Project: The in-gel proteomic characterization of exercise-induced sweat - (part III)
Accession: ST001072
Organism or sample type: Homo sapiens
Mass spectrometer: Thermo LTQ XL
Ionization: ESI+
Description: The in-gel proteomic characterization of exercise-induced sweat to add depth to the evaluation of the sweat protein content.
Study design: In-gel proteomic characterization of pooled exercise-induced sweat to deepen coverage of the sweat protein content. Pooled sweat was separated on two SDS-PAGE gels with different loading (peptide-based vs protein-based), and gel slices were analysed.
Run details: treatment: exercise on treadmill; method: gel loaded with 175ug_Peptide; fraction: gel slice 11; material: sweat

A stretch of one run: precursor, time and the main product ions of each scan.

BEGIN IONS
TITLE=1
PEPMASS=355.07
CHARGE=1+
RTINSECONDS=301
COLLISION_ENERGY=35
266.92 100
284.98 14
336.86 24
337.98 2
339.12 6
354.84 5
END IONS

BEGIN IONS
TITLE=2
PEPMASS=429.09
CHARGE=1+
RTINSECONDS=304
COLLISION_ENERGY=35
314.97 3
335.10 4
340.95 100
356.96 4
357.83 2
358.55 6
370.92 2
374.99 12
382.88 3
384.83 5
385.86 3
387.78 3
390.84 3
392.91 11
400.75 4
408.90 4
410.79 81
411.69 10
428.75 8
END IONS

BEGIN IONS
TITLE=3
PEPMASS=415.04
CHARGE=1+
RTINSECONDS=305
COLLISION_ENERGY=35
320.87 4
326.97 100
328.96 3
343.81 3
344.66 5
370.81 5
371.88 3
377.01 2
378.94 5
386.63 3
394.79 2
396.81 82
397.92 6
399.16 7
415.09 4
END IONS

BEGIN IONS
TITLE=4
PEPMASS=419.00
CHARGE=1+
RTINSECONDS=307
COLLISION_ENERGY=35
324.83 6
329.02 3
330.08 5
374.95 3
382.41 4
383.09 2
390.90 3
400.87 100
401.83 7
403.07 16
418.79 10
END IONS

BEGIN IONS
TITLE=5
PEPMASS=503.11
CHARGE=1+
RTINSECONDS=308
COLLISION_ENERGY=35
221.09 4
281.12 45
298.19 4
341.00 4
389.00 6
408.76 8
415.09 15
428.83 4
430.03 5
439.42 5
442.87 4
448.87 4
456.98 13
458.73 5
459.85 5
464.93 5
466.79 29
467.78 5
482.95 10
484.20 12
484.90 100
485.90 15
END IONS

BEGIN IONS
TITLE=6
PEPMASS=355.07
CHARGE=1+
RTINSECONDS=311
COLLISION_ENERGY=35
267.06 100
284.89 13
336.86 26
339.02 4
354.89 4
END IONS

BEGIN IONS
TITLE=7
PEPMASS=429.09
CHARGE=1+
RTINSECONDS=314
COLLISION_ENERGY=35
292.75 2
314.97 3
334.92 6
340.97 100
357.16 2
358.38 12
371.01 2
374.82 11
382.82 3
385.03 3
392.92 9
401.80 2
408.75 2
410.82 67
411.83 8
428.95 6
END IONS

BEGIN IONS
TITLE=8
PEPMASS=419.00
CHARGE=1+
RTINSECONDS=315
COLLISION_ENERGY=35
324.94 5
330.17 2
361.03 3
374.91 2
382.88 4
391.15 2
399.13 4
400.91 100
401.84 4
403.02 16
418.66 8
END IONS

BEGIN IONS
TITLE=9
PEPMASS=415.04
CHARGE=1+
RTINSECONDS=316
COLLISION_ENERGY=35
320.79 5
327.03 100
344.58 5
355.03 2
369.23 2
370.80 6
371.69 3
378.84 7
396.83 82
397.97 9
399.09 5
414.90 6
END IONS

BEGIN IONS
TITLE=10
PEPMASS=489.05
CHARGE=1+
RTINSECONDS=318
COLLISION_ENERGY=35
352.99 2
374.96 7
394.75 9
401.05 51
424.59 2
426.18 3
427.03 2
428.63 3
430.77 3
432.88 2
434.70 5
442.95 2
444.87 10
446.06 4
451.42 3
452.42 4
453.06 5
468.71 9
470.77 100
471.86 15
488.70 15
END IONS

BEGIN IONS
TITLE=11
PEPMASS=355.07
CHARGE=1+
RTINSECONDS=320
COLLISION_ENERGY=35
267.02 100
285.02 12
336.94 22
337.95 2
339.11 4
354.96 3
END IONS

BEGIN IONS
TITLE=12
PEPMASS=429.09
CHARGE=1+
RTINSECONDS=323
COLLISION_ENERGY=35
314.88 3
333.06 2
334.90 5
340.99 100
343.09 2
355.06 3
357.99 5
358.80 8
365.75 2
366.93 2
371.00 3
374.81 13
385.00 4
387.45 4
391.01 2
392.42 2
393.06 10
401.80 3
408.99 4
410.76 83
411.85 6
428.70 8
END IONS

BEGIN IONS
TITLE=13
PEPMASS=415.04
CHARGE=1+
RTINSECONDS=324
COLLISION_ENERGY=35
301.28 2
320.94 4
326.99 100
344.55 7
355.25 2
368.96 3
370.85 7
373.89 3
378.93 6
394.80 3
396.82 78
397.83 5
398.87 8
414.86 8
END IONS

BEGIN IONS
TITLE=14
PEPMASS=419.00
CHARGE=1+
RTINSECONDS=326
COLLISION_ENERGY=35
282.96 3
324.93 4
329.09 2
329.94 4
356.84 2
373.44 2
374.90 5
382.67 7
384.05 3
390.77 3
399.20 4
400.35 9
401.07 100
402.37 6
403.14 11
418.73 10
END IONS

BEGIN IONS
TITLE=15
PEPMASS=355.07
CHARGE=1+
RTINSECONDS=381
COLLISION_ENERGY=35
267.01 100
269.12 2
284.92 13
336.89 28
337.95 3
339.10 4
354.69 5
END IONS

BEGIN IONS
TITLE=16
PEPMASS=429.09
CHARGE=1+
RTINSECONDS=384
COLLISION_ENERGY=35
314.96 2
334.90 3
341.11 100
342.97 2
352.71 2
357.16 2
358.58 12
365.71 3
374.89 12
385.02 4
387.81 2
390.93 4
392.95 11
400.93 3
410.79 86
411.83 9
428.76 6
END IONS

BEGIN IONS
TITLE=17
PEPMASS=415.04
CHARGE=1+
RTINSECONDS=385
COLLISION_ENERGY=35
279.07 4
316.17 2
320.87 3
326.93 100
344.83 13
352.69 2
356.62 2
369.07 5
370.43 4
371.09 4
371.88 4
373.92 4
376.83 6
379.08 9
386.85 4
394.98 2
396.02 8
396.81 85
397.78 10
399.21 9
414.98 12
END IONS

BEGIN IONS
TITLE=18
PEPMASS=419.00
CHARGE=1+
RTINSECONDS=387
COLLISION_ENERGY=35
324.93 4
329.95 4
330.93 3
372.87 4
374.99 4
380.95 2
382.81 7
390.58 2
398.91 3
400.31 11
400.94 100
401.77 4
403.13 16
418.71 11
END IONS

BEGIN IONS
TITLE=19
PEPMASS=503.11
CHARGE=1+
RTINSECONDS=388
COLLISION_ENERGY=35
265.19 3
281.09 42
298.83 3
341.03 8
408.87 4
415.16 14
422.98 3
426.91 3
440.79 2
445.54 3
456.92 11
458.89 11
459.90 3
460.63 2
461.92 3
464.74 4
466.14 9
466.88 10
474.64 4
484.89 100
485.87 15
502.77 4
END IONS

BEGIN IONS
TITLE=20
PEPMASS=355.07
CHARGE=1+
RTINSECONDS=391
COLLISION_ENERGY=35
267.04 100
284.98 11
336.88 25
339.01 7
354.99 3
END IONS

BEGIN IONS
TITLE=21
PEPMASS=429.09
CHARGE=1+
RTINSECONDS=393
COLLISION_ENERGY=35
335.21 4
341.04 100
356.94 3
358.46 16
374.94 15
382.90 2
385.11 8
390.88 5
392.33 3
393.01 6
400.72 3
408.96 4
410.84 98
411.92 16
412.96 3
END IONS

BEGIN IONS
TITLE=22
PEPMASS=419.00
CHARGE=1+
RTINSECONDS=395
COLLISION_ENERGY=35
330.05 4
372.87 2
382.99 6
400.86 100
401.74 6
403.08 19
418.80 7
END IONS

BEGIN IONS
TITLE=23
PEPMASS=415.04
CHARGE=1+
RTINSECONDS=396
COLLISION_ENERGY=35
301.11 3
327.01 100
335.15 2
344.67 10
357.05 4
368.72 2
371.04 6
373.88 3
378.83 6
387.07 3
394.51 4
396.81 80
397.83 4
399.16 4
414.76 11
END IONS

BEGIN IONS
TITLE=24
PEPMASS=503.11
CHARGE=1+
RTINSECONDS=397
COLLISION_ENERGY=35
221.08 8
281.01 41
298.86 3
341.14 4
355.28 2
366.88 4
376.99 3
409.11 3
412.92 2
414.91 10
418.14 3
457.12 7
458.96 6
465.08 3
466.91 25
467.82 5
474.69 3
482.91 6
484.85 100
486.10 10
501.08 5
502.88 10
END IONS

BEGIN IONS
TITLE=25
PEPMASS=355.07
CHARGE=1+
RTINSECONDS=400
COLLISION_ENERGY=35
267.04 100
285.00 14
336.85 16
339.18 6
354.90 3
END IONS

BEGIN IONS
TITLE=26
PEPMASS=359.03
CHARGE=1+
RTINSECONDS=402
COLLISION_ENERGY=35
269.15 4
270.06 9
271.04 5
300.54 2
304.93 3
313.27 2
315.10 2
323.12 3
327.02 9
330.65 3
338.71 2
340.35 9
340.99 100
341.98 7
342.83 2
358.72 11
END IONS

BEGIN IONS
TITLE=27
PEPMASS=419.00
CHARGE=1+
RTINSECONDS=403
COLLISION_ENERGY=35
328.11 3
329.03 3
329.98 5
330.82 3
374.46 2
377.69 2
382.86 2
400.97 100
402.20 7
403.15 24
END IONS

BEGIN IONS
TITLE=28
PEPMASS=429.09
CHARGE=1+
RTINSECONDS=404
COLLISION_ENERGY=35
341.12 100
358.40 10
374.77 5
384.86 2
392.85 4
410.22 4
410.90 24
411.89 7
END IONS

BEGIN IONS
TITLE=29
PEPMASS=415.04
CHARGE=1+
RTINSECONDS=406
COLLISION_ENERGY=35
327.00 100
344.84 6
396.22 5
396.96 23
397.94 3
399.16 3
414.75 2
END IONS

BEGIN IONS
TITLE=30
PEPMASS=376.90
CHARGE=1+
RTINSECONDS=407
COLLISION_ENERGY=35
189.02 2
279.02 4
281.06 6
299.10 2
332.94 3
335.13 2
335.85 4
340.47 6
341.51 3
348.62 4
349.89 2
358.73 100
359.82 7
367.81 2
377.05 6
END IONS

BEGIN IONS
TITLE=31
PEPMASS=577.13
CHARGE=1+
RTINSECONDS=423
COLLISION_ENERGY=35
221.05 87
267.00 57
281.43 82
343.01 63
355.30 78
378.42 18
414.50 100
415.15 51
440.62 57
450.72 23
460.41 22
462.14 34
464.16 23
482.56 17
500.94 23
519.78 41
524.66 39
535.44 24
541.00 85
547.92 66
559.21 92
561.67 39
END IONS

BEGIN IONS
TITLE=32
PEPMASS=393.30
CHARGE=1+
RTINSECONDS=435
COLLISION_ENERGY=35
231.19 11
236.97 4
263.27 5
271.20 5
279.10 6
291.01 5
295.34 6
330.92 9
334.17 6
334.88 6
346.98 22
348.97 20
349.89 5
354.97 7
356.89 24
358.24 12
363.19 4
365.93 6
372.82 7
374.99 100
376.01 15
393.09 9
END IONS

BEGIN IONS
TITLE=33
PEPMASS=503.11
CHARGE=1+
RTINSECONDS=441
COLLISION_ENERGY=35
221.24 11
240.58 5
265.16 8
281.16 100
298.57 6
319.31 5
332.24 5
341.18 11
389.40 16
404.91 5
406.80 6
415.01 24
417.72 11
439.97 10
458.91 12
464.83 10
467.09 16
473.54 5
482.90 17
484.39 30
485.13 45
486.03 15
END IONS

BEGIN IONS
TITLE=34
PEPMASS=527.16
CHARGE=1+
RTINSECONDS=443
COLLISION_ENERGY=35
347.11 45
348.40 13
365.09 46
401.83 15
413.30 8
423.22 8
429.04 14
444.95 29
459.76 9
467.39 17
468.20 11
469.80 8
482.89 31
488.97 11
490.25 7
490.86 10
492.12 7
495.65 12
505.79 9
508.51 65
509.20 100
518.51 12
END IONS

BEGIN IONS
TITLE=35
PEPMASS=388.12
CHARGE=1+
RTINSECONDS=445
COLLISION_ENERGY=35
203.11 60
207.97 83
226.04 87
244.26 9
283.94 6
286.22 10
287.34 8
292.27 13
299.81 10
302.77 14
314.09 10
327.11 7
329.19 10
330.07 6
334.90 7
342.03 8
344.39 18
351.79 8
353.67 7
369.04 23
370.09 100
388.02 31
END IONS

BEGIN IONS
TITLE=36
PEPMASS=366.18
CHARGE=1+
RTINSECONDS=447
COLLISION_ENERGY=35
138.21 3
185.02 3
203.89 14
219.24 4
259.93 2
290.09 18
303.04 3
305.18 4
306.34 3
320.07 5
322.08 5
324.59 7
329.95 6
330.96 8
332.07 16
333.15 7
342.78 3
345.91 3
347.52 19
348.18 100
349.20 59
365.90 5
END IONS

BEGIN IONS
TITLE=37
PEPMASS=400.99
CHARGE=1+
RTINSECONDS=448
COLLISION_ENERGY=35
264.52 2
297.00 4
300.70 2
303.00 5
306.99 19
314.83 3
316.77 3
320.68 7
329.63 2
339.21 3
341.02 4
356.10 3
357.03 6
364.90 2
382.26 15
382.89 47
384.05 18
385.01 100
385.99 30
386.81 4
400.85 10
END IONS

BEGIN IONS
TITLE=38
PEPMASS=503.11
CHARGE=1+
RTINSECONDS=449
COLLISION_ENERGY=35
158.95 13
221.27 6
265.04 6
280.95 65
340.91 6
366.90 6
368.96 6
388.89 31
404.71 8
408.67 23
409.76 9
415.08 35
418.12 10
426.28 9
428.95 7
444.81 8
458.97 25
466.47 5
470.56 8
484.29 27
484.93 100
485.88 23
END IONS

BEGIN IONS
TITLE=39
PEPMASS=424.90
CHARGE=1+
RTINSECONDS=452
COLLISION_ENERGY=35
158.98 100
288.11 4
309.88 3
310.93 9
330.30 5
330.91 20
348.54 3
352.78 3
363.12 3
365.12 2
380.66 3
396.82 2
400.83 2
404.88 3
406.13 20
406.84 41
407.61 14
424.75 4
END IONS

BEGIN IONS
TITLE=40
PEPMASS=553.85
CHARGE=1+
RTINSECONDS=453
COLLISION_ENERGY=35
158.71 10
367.16 7
418.95 15
439.91 24
440.98 22
443.08 6
451.07 9
455.70 8
458.09 7
459.94 13
460.73 23
478.26 19
492.85 7
498.93 6
509.69 11
511.11 13
513.51 11
522.22 8
535.79 32
536.83 100
537.68 14
554.10 7
END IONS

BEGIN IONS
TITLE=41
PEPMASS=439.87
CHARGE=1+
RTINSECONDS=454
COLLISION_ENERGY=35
158.89 82
304.95 11
314.16 4
325.94 13
327.04 19
338.88 4
346.17 14
347.06 34
355.06 4
365.01 9
378.07 4
379.65 7
396.00 6
396.93 12
399.28 7
400.14 7
412.90 4
419.97 5
421.78 100
422.88 89
423.92 45
439.59 8
END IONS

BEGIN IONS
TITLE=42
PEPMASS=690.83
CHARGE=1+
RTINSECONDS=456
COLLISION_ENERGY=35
463.11 7
477.56 7
481.30 7
508.90 8
553.84 32
555.11 39
575.21 38
576.03 51
576.82 53
593.55 12
594.99 6
596.00 14
596.82 60
644.01 8
654.92 14
658.27 12
664.02 10
671.75 41
672.80 100
673.51 27
674.12 9
690.83 8
END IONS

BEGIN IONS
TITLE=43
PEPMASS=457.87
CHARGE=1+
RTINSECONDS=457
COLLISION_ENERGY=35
159.00 90
321.04 19
332.06 8
342.95 34
343.94 54
363.14 10
363.98 53
370.09 13
385.89 7
395.27 8
395.88 8
412.04 10
412.92 11
413.98 8
414.83 14
427.35 7
428.52 8
438.24 12
439.32 76
440.02 100
440.97 48
457.65 22
END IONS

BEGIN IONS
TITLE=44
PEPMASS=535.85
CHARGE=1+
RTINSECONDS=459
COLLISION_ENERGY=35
398.91 6
421.29 31
421.97 100
438.52 3
439.13 3
439.82 45
441.15 5
442.12 6
460.14 3
491.69 4
516.24 3
517.01 10
517.77 14
518.40 4
519.06 11
520.21 8
END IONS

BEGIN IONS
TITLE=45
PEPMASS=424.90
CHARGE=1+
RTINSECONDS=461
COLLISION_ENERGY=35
158.85 100
310.97 4
330.16 3
331.05 9
380.25 4
405.81 5
406.92 15
408.23 2
424.51 3
END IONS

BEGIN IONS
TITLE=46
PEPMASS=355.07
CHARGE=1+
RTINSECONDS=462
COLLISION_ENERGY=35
266.99 100
284.94 11
337.01 7
339.04 4
END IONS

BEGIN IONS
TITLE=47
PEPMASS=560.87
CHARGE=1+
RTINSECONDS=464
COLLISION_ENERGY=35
159.01 11
239.08 8
328.84 9
423.90 11
424.86 51
438.90 11
445.74 32
446.84 33
448.88 8
463.89 14
464.72 12
466.19 19
466.99 45
471.72 12
473.05 14
484.40 11
515.72 10
516.50 8
530.12 13
541.46 26
542.26 31
542.94 100
END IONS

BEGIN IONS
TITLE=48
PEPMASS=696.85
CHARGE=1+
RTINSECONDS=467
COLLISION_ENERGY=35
560.91 100
581.72 3
582.87 8
602.60 3
678.67 10
679.60 4
END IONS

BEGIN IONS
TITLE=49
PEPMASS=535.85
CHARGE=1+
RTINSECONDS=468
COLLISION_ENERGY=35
388.08 4
399.14 2
399.95 3
420.93 9
421.92 100
439.16 14
439.95 23
441.04 4
442.07 4
491.71 2
517.12 11
517.89 16
519.10 10
520.02 3
521.20 4
535.45 4
END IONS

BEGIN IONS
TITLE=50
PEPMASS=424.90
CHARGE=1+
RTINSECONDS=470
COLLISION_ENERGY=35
159.00 100
310.12 5
310.84 2
330.73 13
335.94 2
354.64 2
380.98 3
406.08 6
406.86 19
END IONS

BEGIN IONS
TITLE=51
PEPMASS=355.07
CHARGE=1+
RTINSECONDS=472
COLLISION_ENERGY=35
267.08 100
284.52 4
285.13 10
336.98 5
339.08 3
END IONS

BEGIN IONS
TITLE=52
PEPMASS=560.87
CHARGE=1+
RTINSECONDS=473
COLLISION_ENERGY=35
310.82 3
398.53 4
423.94 7
424.95 36
426.82 3
440.90 3
446.20 22
447.10 23
464.39 10
465.97 8
466.84 28
487.83 6
489.10 3
514.16 3
516.96 3
525.17 7
527.91 4
529.08 10
542.66 100
543.27 5
543.93 6
560.53 6
END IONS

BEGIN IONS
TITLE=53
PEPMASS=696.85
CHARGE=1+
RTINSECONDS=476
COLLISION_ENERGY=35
560.85 100
582.22 5
583.01 9
677.97 2
679.04 3
END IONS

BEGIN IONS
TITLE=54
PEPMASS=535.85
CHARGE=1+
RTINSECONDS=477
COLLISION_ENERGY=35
398.91 4
400.05 3
421.42 27
422.05 100
439.05 5
439.73 47
440.68 3
441.87 4
491.12 4
492.03 3
516.98 9
517.98 18
518.96 19
519.96 2
521.02 4
END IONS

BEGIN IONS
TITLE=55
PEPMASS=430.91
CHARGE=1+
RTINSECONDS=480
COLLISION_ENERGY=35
158.94 100
294.95 22
315.91 3
316.94 16
334.94 5
335.98 4
336.88 23
341.01 12
342.00 41
342.99 28
358.39 3
359.38 6
386.34 3
399.03 3
411.86 6
412.88 20
413.71 4
END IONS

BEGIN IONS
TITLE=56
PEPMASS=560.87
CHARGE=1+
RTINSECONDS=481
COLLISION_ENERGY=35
159.03 7
287.86 6
333.05 6
417.00 7
424.24 23
424.92 20
432.22 8
434.89 5
445.94 12
446.83 60
465.81 19
466.91 50
500.10 8
512.42 9
517.11 6
523.20 5
525.16 6
536.61 7
541.83 58
542.98 100
543.98 20
560.92 17
END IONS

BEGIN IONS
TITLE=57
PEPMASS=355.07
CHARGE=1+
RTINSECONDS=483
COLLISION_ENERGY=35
260.91 2
267.09 100
285.06 10
336.96 4
339.12 5
END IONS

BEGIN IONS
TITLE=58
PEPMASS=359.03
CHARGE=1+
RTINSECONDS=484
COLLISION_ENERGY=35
264.92 9
268.27 4
269.07 13
269.98 10
270.93 8
287.02 3
288.01 3
315.17 4
327.07 13
341.01 100
342.11 2
344.46 2
357.09 2
358.86 6
END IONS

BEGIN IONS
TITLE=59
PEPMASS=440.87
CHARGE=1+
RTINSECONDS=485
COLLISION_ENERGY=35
158.89 100
249.13 3
267.97 3
304.04 8
305.08 10
309.98 2
325.98 14
327.01 9
344.48 4
346.79 17
352.99 2
370.26 2
378.11 4
399.62 8
407.07 2
414.74 4
417.36 3
421.31 14
421.99 76
422.93 72
423.91 38
440.67 5
END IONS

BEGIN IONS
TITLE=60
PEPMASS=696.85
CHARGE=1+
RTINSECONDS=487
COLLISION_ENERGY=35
406.02 2
415.02 2
560.24 16
560.86 100
582.62 14
602.93 5
652.94 2
677.19 4
678.17 2
679.06 11
680.11 2
696.94 4
END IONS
